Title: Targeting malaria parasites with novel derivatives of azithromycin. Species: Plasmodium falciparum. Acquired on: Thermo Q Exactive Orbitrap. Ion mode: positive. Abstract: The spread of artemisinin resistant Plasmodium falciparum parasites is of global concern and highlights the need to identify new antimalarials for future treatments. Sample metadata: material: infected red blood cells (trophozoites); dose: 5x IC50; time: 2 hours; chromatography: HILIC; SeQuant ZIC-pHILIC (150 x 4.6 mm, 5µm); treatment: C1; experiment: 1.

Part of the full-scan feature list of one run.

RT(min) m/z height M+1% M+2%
30.75 340.717 2.9e4 - -
30.76 302.899 2.9e4 - -
30.76 227.206 2.9e4 - -
30.78 227.194 3.4e4 - -
30.78 227.220 2.5e4 - -
30.80 717.829 2.6e4 - -
30.84 706.339 2.9e4 - -
30.88 227.138 3.4e4 - -
30.88 453.466 2.7e4 - -
30.89 592.833 2.5e4 - -
30.91 843.301 3.1e4 - -
30.91 696.819 2.6e4 - -
30.94 717.330 2.7e4 - -
30.99 453.396 3.9e4 - -
30.99 453.430 2.8e4 - -
31.01 246.243 4.6e4 - -
31.01 190.086 2.6e4 - -
31.03 340.326 4.2e4 - -
31.03 227.131 3.4e4 - -
31.04 864.790 2.5e4 - -
31.06 517.866 4.3e4 - -
31.08 227.156 3.0e4 - -
31.08 1074.734 2.8e4 - -
31.09 1178.729 2.6e4 - -
31.11 453.396 3.8e4 - -
31.11 118.086 2.9e4 - -
31.11 340.804 2.5e4 - -
31.21 294.207 3.6e4 - -
31.22 1032.754 3.4e4 - -
31.22 173.081 3.1e4 - -
31.24 675.338 2.6e4 - -
31.26 227.138 3.8e4 - -
31.26 340.315 3.4e4 - -
31.27 1063.748 3.3e4 - -
31.27 227.194 3.0e4 - -
31.29 185.042 3.2e4 - -
31.29 277.179 2.5e4 - -
31.31 340.294 4.1e4 - -
31.31 1105.738 2.8e4 - -
31.32 453.258 2.9e4 - -
31.32 843.802 2.8e4 - -
31.36 717.831 3.2e4 - -
31.37 360.892 3.1e4 - -
31.39 428.425 5.2e4 - -
31.39 227.212 4.0e4 - -
31.39 340.179 3.7e4 - -
31.39 453.220 2.6e4 - -
31.44 475.874 4.4e4 - -
31.47 365.206 2.6e4 - -
31.50 843.302 4.1e4 - -
31.50 362.241 3.8e4 55 -
31.50 592.835 3.0e4 - -
31.57 104.070 2.6e4 - -
31.59 340.181 4.2e4 - -
31.59 1262.711 2.5e4 - -
31.60 453.222 2.8e4 - -
31.62 130.966 3.4e4 - -
31.64 183.065 5.1e4 - -
31.64 362.241 4.2e4 - -
31.64 177.055 3.2e4 - -
31.64 340.803 2.5e4 - -
31.65 435.332 2.7e4 - -
31.70 453.258 2.7e4 - -
31.73 1011.770 3.8e4 - -
31.73 602.349 2.7e4 - -
31.75 173.128 2.9e4 - -
31.77 360.892 3.0e4 - -
31.80 340.328 5.4e4 - -
31.80 340.294 3.3e4 - -
31.82 340.804 2.8e4 - -
31.82 874.303 2.7e4 - -
31.83 428.425 4.3e4 - -
31.88 790.322 4.5e4 - -
31.90 413.288 4.2e4 - -
31.90 1095.745 2.8e4 - -
